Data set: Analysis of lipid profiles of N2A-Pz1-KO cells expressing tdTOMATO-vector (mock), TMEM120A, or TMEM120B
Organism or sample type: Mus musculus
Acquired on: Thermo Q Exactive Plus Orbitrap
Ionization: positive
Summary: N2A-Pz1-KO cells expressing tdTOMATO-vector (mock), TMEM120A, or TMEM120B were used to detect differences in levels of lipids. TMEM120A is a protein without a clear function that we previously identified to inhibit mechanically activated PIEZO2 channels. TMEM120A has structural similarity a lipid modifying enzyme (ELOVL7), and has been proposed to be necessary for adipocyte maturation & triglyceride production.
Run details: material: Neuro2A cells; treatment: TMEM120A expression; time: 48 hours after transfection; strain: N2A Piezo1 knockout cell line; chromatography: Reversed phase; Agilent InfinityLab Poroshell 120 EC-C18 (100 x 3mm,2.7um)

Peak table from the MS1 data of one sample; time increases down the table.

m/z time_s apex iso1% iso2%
392.388 778 2.1e5 - -
820.568 778 1.5e5 55 -
356.351 778 1.4e5 - -
817.641 778 1.2e5 - -
919.689 778 1.0e5 - -
862.623 778 6.7e5 50 17
605.394 778 4.6e5 - -
613.567 778 3.3e5 35 -
671.460 778 2.8e5 49 -
514.482 778 2.7e5 - -
668.512 778 2.5e5 - -
709.536 778 2.3e5 - -
720.944 778 2.2e5 - -
799.545 778 2.1e5 67 -
531.407 778 1.9e5 - -
367.320 778 1.7e5 - -
736.490 778 1.6e5 - -
1154.748 778 1.4e5 93 -
390.336 778 9.7e4 - -
594.484 778 9.6e4 - -
409.236 778 9.5e4 - -
752.519 779 7.0e5 50 -
777.563 779 6.0e5 - -
674.497 779 2.1e5 - -
935.561 779 1.4e5 - -
427.377 779 4.7e5 - -
914.582 779 2.1e5 - -
741.523 779 1.4e5 - -
670.467 779 1.4e5 - -
719.941 780 4.8e5 - -
759.551 780 3.3e5 45 -
689.494 780 2.4e5 - -
614.498 780 2.4e5 - -
512.467 780 1.7e5 - -
737.587 780 1.5e5 - -
778.594 780 1.4e5 - -
858.583 780 9.8e4 - -
649.479 780 2.6e5 - -
712.489 780 2.3e5 - -
563.539 780 1.7e5 - -
